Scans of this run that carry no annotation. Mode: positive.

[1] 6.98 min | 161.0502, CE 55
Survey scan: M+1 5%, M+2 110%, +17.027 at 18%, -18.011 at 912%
161.0503 155, 138.0343 999, 136.0551 35, 120.0239 100, 97.0082 89, 78.9978 25

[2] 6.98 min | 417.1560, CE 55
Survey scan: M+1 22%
304.8745 28, 180.0892 93, 179.0859 999, 178.0779 683, 122.0715 34, 110.0716 27

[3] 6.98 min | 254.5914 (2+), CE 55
304.8801 118, 215.0499 174, 211.0757 151, 203.0594 290, 197.0392 204, 189.0548 226, 185.0714 147, 184.0456 114, 183.0807 297, 182.0498 626, 179.0858 385, 178.0779 217, 171.0445 138, 165.0702 263, 163.0391 999, 134.0464 157, 120.0813 154, 100.0763 205

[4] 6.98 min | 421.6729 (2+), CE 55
404.3434 20, 304.8663 58, 286.2756 23, 202.7464 61, 202.7343 50, 180.0890 156, 179.0859 999, 178.0779 500, 84.0816 24, 72.0816 51, 70.0659 36

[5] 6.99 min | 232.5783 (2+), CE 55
304.8801 106, 242.0809 122, 226.9657 242, 208.9551 999, 202.6965 217, 190.9447 116, 180.0888 120, 179.0860 701, 178.0779 410, 174.1283 73, 170.9759 223, 164.9651 71, 162.0340 85, 152.9654 244, 134.9548 104, 120.0811 742, 84.9603 78, 56.9656 88

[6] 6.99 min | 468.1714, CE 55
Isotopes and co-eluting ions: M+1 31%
304.8820 24, 304.8632 24, 290.0934 33, 247.0871 22, 246.1029 152, 244.0875 25, 229.0768 26, 228.0924 95, 218.0720 20, 203.0607 83, 180.0894 166, 179.0859 999, 178.0779 480, 175.0659 25, 156.0808 38, 144.0809 22, 84.0815 37, 70.0660 55

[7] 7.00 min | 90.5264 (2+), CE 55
175.4625 171, 142.4375 169, 120.5989 199, 118.9637 198, 113.9640 608, 101.2274 187, 87.0046 344, 74.7133 206, 71.6694 193, 68.9528 217, 68.8745 189, 68.8103 195, 68.7531 170, 66.1406 180, 66.1384 248, 65.0393 266, 65.0077 220, 56.9656 999

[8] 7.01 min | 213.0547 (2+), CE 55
185.0712 352, 180.0891 104, 179.0860 999, 178.0780 815, 176.0056 109, 169.0974 82, 167.0608 107, 166.0978 451, 127.0869 97, 113.0350 195, 100.0763 93, 85.0403 481, 84.9603 130, 84.0814 304, 72.0816 73, 70.0660 105, 67.0551 81, 56.9656 239

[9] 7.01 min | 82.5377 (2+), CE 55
123.0405 28, 121.9580 37, 118.0353 42, 100.0248 199, 91.5430 36, 88.0236 62, 82.5377 198, 80.0350 200, 79.0185 78, 76.5158 74, 72.0285 58, 71.5301 49, 71.0298 676, 67.5106 183, 62.0246 49, 58.5054 28, 56.9656 999, 55.0550 88

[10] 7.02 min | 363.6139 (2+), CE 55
392.1877 63, 374.1765 48, 350.1769 33, 325.1455 24, 309.1506 34, 304.8732 30, 301.2932 121, 299.1662 27, 281.1556 33, 257.2674 37, 208.0552 29, 203.7417 47, 180.0893 102, 179.0858 999, 178.0778 652, 88.0764 27, 84.0815 37, 70.0659 51

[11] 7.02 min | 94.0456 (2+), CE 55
171.9850 168, 166.9796 77, 150.9658 287, 148.9689 999, 139.9687 88, 132.9555 211, 130.9586 563, 123.9550 164, 121.9582 433, 102.5097 212, 100.0067 72, 92.0001 233, 91.0546 116, 91.0017 558, 81.9966 82, 80.9320 168, 71.0298 171, 67.0550 140

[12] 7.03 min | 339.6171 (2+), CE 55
312.1221 30, 299.1385 38, 272.0919 33, 265.0975 36, 260.0921 41, 256.1151 37, 254.0816 53, 242.0815 143, 229.0504 36, 201.0349 30, 183.0237 63, 180.0889 109, 179.0859 999, 178.0779 824, 112.1124 58, 91.0548 30, 84.0815 52, 81.0706 50

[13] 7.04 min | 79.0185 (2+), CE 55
120.0239 145, 116.9988 58, 97.0082 999, 95.0498 169, 88.0238 59, 85.5212 120, 79.0219 63, 76.5159 202, 71.5692 74, 71.5573 71, 71.5020 67, 71.4725 60, 68.7315 58, 67.5107 161, 66.0480 64, 60.0451 62, 56.9656 703, 53.0394 71

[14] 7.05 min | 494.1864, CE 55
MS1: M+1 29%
290.0928 54, 272.0823 43, 246.1032 606, 244.0875 106, 229.0761 71, 228.0925 288, 226.0768 26, 218.1085 80, 201.0812 33, 200.0980 63, 191.0244 27, 189.0817 37, 180.0891 106, 179.0859 999, 178.0779 501, 105.0703 29, 84.0815 57, 70.0659 54

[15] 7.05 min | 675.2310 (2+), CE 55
426.1486 89, 406.1766 94, 364.1661 29, 353.0965 22, 321.1234 32, 315.1162 40, 290.1029 30, 272.0919 129, 254.0817 24, 180.0891 99, 179.0858 999, 178.0779 449

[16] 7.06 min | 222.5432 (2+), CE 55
304.8764 199, 242.0807 162, 227.0225 202, 225.0429 519, 202.2272 260, 202.2155 90, 194.9659 84, 179.0858 550, 178.9713 999, 178.0778 522, 166.9716 155, 163.0393 98, 150.9762 91, 135.0442 115, 119.0496 118, 91.0548 161, 58.0660 112, 56.9657 126

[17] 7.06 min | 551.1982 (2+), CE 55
426.1483 50, 406.1760 40, 395.1990 21, 394.1939 33, 376.1840 21, 315.1164 25, 304.8792 33, 272.0921 64, 202.2770 25, 202.2646 34, 180.0892 127, 179.0858 999, 178.0779 385, 129.1024 52, 127.0868 23, 84.0814 84

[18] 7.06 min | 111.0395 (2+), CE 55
204.8204 999, 174.0930 253, 121.0747 277, 105.5366 462, 105.0036 631, 96.5313 693, 90.4267 265, 86.9933 440, 74.6833 277, 71.6557 255, 70.9426 380, 68.9829 301, 68.9529 594, 68.7164 249, 68.6964 265, 63.5138 263, 55.5713 260, 55.0551 382

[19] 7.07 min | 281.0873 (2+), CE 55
304.8663 132, 296.0926 46, 295.1085 66, 256.0970 55, 254.0815 105, 234.9524 75, 229.0505 64, 228.0659 40, 211.0397 36, 180.0891 144, 179.0859 999, 178.0779 742, 174.0437 44, 133.0654 34, 120.0811 273, 105.0705 45, 86.0971 74, 84.9604 55

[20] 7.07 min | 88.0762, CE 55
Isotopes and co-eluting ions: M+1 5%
88.0763 999, 77.9905 5, 70.0659 6, 59.0542 5

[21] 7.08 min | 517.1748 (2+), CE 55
392.1875 72, 374.1774 27, 350.1773 36, 325.1455 27, 309.1507 31, 299.1659 26, 180.0891 127, 179.0859 999, 178.0780 561, 84.0815 29

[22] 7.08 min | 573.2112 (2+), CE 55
426.1488 62, 406.1752 39, 364.1662 22, 315.1171 30, 304.8731 32, 295.1446 22, 272.0917 72, 203.2280 39, 180.0891 138, 179.0858 999, 178.0779 471

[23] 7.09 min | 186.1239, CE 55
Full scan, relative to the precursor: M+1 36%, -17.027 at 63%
186.1241 33, 169.0973 514, 141.1022 127, 124.0758 43, 114.0428 51, 113.0350 517, 112.0761 66, 97.0081 39, 96.0813 46, 88.0223 88, 85.0403 999, 84.0815 264, 83.0861 38, 79.9105 29, 70.0659 60, 69.0706 79, 57.0707 42, 56.9657 89

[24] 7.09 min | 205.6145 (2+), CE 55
188.0526 222, 188.0233 188, 180.0892 214, 179.0861 999, 178.0781 599, 170.0124 371, 150.0266 139, 149.0235 980, 146.0602 173, 121.0286 215, 120.0811 408, 105.0702 214, 95.0859 137, 81.0704 236, 79.0548 137, 67.0550 180, 56.9656 946, 55.0550 168

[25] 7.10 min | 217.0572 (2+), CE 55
273.0432 34, 224.0441 49, 206.0339 82, 193.0289 52, 188.0233 104, 180.0891 149, 179.0858 999, 178.0779 525, 170.1177 37, 170.0126 390, 152.0020 116, 142.0178 57, 138.9948 56, 128.1072 128, 87.1005 36, 86.0971 479, 86.0607 48, 56.9656 156

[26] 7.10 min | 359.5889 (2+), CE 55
375.2685 29, 180.0891 117, 179.0858 999, 178.0780 585, 168.0808 34, 155.1180 43, 153.1024 46, 145.0497 42, 130.0651 30, 123.1168 31, 112.1124 34, 110.0967 43, 102.0920 43, 99.0444 34, 87.0448 33, 84.0814 77, 81.0705 49, 70.0658 54

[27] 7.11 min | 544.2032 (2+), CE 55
392.1866 29, 374.1777 24, 325.1454 29, 309.1508 25, 304.8783 21, 203.3240 31, 180.0891 98, 179.0858 999, 178.0779 505, 155.1180 39

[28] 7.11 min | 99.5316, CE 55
82.0659 118, 71.0499 84, 69.0343 595, 58.9599 48, 58.9577 39, 58.0296 999

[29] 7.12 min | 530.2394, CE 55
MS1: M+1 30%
304.8661 36, 202.1587 66, 195.1130 156, 180.0891 76, 179.0858 999, 178.0780 512, 167.1181 65, 125.0713 35, 98.0607 33, 70.0660 49

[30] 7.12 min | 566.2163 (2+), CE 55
392.1869 51, 374.1781 23, 325.1447 37, 309.1509 21, 304.8660 36, 180.0891 144, 179.0859 999, 178.0779 488, 84.0815 27

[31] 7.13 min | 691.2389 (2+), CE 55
458.1470 34, 392.1877 97, 374.1772 69, 350.1772 37, 325.1463 57, 309.1503 64, 299.1664 26, 281.1552 31, 199.0713 31, 187.1081 52, 180.0892 112, 179.0859 999, 178.0779 463, 169.0972 28, 155.1180 73, 155.0816 28, 127.0869 82, 112.1124 23

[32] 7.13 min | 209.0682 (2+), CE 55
304.8769 107, 203.4201 178, 191.1546 59, 184.9695 91, 182.0685 73, 181.0649 631, 180.0891 168, 179.0861 999, 178.0780 592, 174.9849 145, 172.0455 246, 164.0531 93, 154.0350 249, 153.1025 136, 153.0703 195, 144.0509 111, 123.9738 58, 56.9657 74

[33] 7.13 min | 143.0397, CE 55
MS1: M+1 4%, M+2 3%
143.0394 109, 138.0344 941, 120.0239 895, 102.0135 142, 97.0081 999, 93.9822 84, 89.9706 91, 84.9602 269, 78.9978 508, 60.9872 161, 56.9864 95

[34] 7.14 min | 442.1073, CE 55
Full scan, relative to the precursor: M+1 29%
286.0707 29, 242.0810 22, 225.0546 27, 202.0292 29, 184.0191 24, 180.0892 186, 179.0860 999, 178.0779 684, 174.0337 24, 130.0653 21, 97.0081 26, 84.0815 46, 70.0659 60, 68.0503 21

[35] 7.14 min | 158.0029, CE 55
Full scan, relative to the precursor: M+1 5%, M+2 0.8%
148.0187 47, 130.0082 56, 125.0028 579, 120.0239 87, 106.9924 395, 97.0082 999, 78.9977 369, 60.9874 25

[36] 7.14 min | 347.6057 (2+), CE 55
426.1478 27, 315.1172 33, 304.8814 27, 295.1443 21, 290.1028 24, 272.0919 142, 254.0817 38, 238.0867 22, 229.0859 33, 211.0754 38, 180.0893 98, 179.0859 999, 178.0779 639

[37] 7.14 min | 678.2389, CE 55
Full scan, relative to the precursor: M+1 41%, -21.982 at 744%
456.1688 76, 390.2118 199, 372.2000 69, 305.1583 50, 303.1798 47, 279.1793 295, 272.0912 87, 262.1531 50, 248.1376 72, 234.1214 52, 220.1060 84, 180.0893 199, 179.0861 999, 178.0779 601, 177.0638 48, 149.0686 61, 135.0531 57, 121.0376 68

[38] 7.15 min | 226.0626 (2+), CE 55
204.2211 167, 204.0086 195, 203.0700 148, 180.1747 142, 180.0890 263, 179.0860 999, 178.0779 731, 176.0135 178, 157.9899 161, 97.1017 131, 95.0860 231, 83.0862 262, 81.0705 200, 69.0706 255, 67.0549 145, 57.0707 146, 56.9656 136, 55.0550 292

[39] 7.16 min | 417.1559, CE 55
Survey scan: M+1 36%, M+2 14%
203.9937 26, 180.0892 107, 179.0858 999, 178.0779 639, 122.0716 39, 116.0709 22, 110.0717 29

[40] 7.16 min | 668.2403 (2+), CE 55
392.1866 53, 374.1760 42, 309.1516 24, 203.2702 23, 180.0891 148, 179.0859 999, 178.0779 594, 169.0975 21, 155.1181 49, 143.0820 26, 127.0869 29

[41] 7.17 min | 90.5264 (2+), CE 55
113.9640 963, 103.0581 228, 87.0046 300, 86.6726 241, 74.7815 219, 71.5673 219, 71.5649 199, 69.2584 221, 68.9528 922, 68.9368 216, 68.8128 253, 68.7979 225, 66.1284 201, 65.9608 239, 61.3534 273, 59.6556 215, 58.1950 228, 56.9656 999

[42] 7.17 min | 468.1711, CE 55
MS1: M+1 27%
290.0931 62, 247.0872 48, 246.1031 308, 244.0871 40, 229.0765 76, 228.0925 177, 217.0764 38, 193.0402 27, 180.0892 106, 179.0858 999, 178.0779 383, 174.0707 28, 163.0296 33, 162.0704 20

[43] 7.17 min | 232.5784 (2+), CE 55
304.8722 49, 265.0983 53, 260.0921 200, 242.0814 317, 240.0663 47, 238.0504 62, 226.9659 123, 208.9551 389, 205.3681 56, 201.0190 77, 180.0889 150, 179.0861 999, 178.0779 748, 170.9758 84, 152.9654 83, 151.0329 178, 120.0812 74, 56.9656 43

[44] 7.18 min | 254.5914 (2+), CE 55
227.0817 999, 215.0496 25, 211.0751 26, 209.0711 104, 197.0391 31, 183.0806 30, 182.0600 33, 181.0762 462, 179.0860 73, 178.0778 38, 165.0700 36, 163.0391 153, 154.0653 30

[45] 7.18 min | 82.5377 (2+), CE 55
123.0407 34, 121.9581 34, 118.0353 41, 100.0248 194, 88.0239 40, 82.5378 160, 80.0351 178, 79.0185 95, 76.5158 159, 72.0286 52, 71.5301 50, 71.0298 690, 67.5107 147, 60.9585 65, 59.5220 47, 58.5054 43, 56.9656 999, 55.0550 110

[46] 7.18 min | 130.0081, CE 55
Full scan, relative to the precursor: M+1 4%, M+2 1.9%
120.0239 250, 102.0136 37, 97.0081 999, 88.1127 43, 78.9977 225, 60.9873 60

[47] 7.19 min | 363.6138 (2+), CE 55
458.1490 20, 440.1361 25, 392.1880 85, 374.1759 60, 373.0938 21, 350.1769 26, 325.1453 26, 309.1501 39, 299.1667 27, 282.1397 27, 281.1553 48, 206.9029 22, 180.0890 99, 179.0860 999, 178.0779 679, 84.0815 25

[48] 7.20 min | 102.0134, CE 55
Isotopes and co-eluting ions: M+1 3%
102.0135 27, 97.0081 999, 78.9977 290, 60.9873 105

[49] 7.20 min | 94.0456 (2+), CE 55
171.9851 216, 166.9791 86, 150.9658 392, 148.9690 999, 132.9555 260, 130.9585 584, 123.9550 114, 121.9582 585, 102.5095 109, 92.0001 142, 91.0548 151, 91.0018 610, 81.9965 147, 80.9320 143, 71.6810 74, 71.0299 306, 67.0550 138, 53.0394 73

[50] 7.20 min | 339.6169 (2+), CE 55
323.1571 30, 305.1462 23, 304.8755 40, 283.1696 43, 268.1512 29, 256.1148 35, 254.1350 24, 213.1086 24, 202.7172 48, 180.0893 101, 179.0858 999, 178.0779 645, 147.1171 45, 133.1014 26, 121.1015 55, 119.0858 28, 112.1127 40, 84.0814 37

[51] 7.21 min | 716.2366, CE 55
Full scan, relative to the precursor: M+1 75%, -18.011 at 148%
392.1883 50, 374.1768 80, 350.1771 89, 325.1457 106, 309.1505 131, 299.1663 51, 296.9680 32, 282.1392 40, 257.7942 33, 180.0892 130, 179.0860 999, 178.0779 545, 155.1182 39, 135.0919 31, 112.1124 46, 84.0815 86, 70.0659 96, 60.0564 51

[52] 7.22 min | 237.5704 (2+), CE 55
304.8659 24, 241.0539 23, 227.0822 32, 224.0443 46, 206.0338 100, 202.2683 43, 193.0285 42, 188.0232 79, 181.0761 72, 180.0890 127, 179.0858 999, 178.0779 390, 170.0126 245, 154.0653 24, 152.0020 90, 142.0178 41, 86.0607 33, 56.9656 70

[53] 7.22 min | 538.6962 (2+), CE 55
392.1871 39, 374.1773 21, 309.1509 21, 180.0890 119, 179.0858 999, 178.0778 495, 84.0814 43

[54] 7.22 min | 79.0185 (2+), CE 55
120.0234 108, 97.0081 999, 95.0496 82, 94.8811 90, 79.0219 87, 71.4507 76, 71.4467 116, 71.4442 91, 68.6167 87, 68.6147 99, 68.5100 92, 67.5106 79, 65.9519 96, 65.9130 78, 62.7671 82, 60.0453 76, 58.2253 73, 56.9656 692

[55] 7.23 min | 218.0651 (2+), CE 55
231.0656 37, 206.0338 36, 202.2253 55, 188.0232 61, 187.0755 106, 185.0600 70, 183.0442 49, 180.0891 224, 179.0859 999, 178.0778 762, 176.0597 39, 171.0444 33, 170.0126 189, 160.0281 46, 158.0489 51, 152.0020 50, 142.0177 61, 56.9656 99

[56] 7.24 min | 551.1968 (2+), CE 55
426.1483 61, 406.1758 57, 395.1980 25, 394.1931 34, 376.1839 22, 364.1654 23, 321.1233 26, 315.1176 30, 272.0918 84, 180.0890 127, 179.0858 999, 178.0779 444, 84.0813 38

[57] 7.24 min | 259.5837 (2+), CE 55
296.0923 125, 278.0816 61, 242.0813 94, 236.9175 102, 203.0610 71, 185.0599 66, 183.0443 74, 180.0892 145, 179.0860 999, 178.0779 762, 158.0126 104, 149.0600 72, 140.0020 73, 137.0598 58, 129.0184 79, 121.0650 177, 107.0496 185, 84.0449 66

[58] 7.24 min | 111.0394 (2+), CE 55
184.3295 205, 108.0391 264, 105.5365 608, 105.0037 625, 100.0249 338, 96.5312 796, 93.0701 210, 88.9529 456, 86.9932 218, 85.3285 201, 83.0499 207, 70.9425 508, 70.0658 763, 69.0706 231, 68.9978 286, 68.9529 999, 63.3547 225, 61.0403 201

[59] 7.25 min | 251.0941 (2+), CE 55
304.8710 41, 279.1128 46, 274.1074 178, 256.0970 328, 254.0812 50, 215.0338 46, 204.8671 52, 194.0494 37, 193.0649 77, 183.0528 38, 182.0497 351, 180.0889 145, 179.0858 999, 178.9713 69, 178.0778 678, 134.0464 62, 120.0811 211, 69.0706 53

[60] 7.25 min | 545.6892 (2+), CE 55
426.1485 30, 406.1768 22, 272.0917 46, 180.0891 149, 179.0858 999, 178.0779 380, 169.0973 24, 156.1021 23, 155.1179 69, 144.0810 44, 127.0869 29, 112.1124 27

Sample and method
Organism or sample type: Bacteroides thetaiotaomicron
MS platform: Thermo Q-Exactive HF
Method: Fmoc-derivatization-LC-HRMS
Treatment: 13C-labelled inulin tracer
Strain: ATCC 29148
Material: microbial cells
Time: 24 h
Title: Investigation of polyamine biosynthesis and metabolism in gut microbiome by stale isotope resolved metabolomics
Accession: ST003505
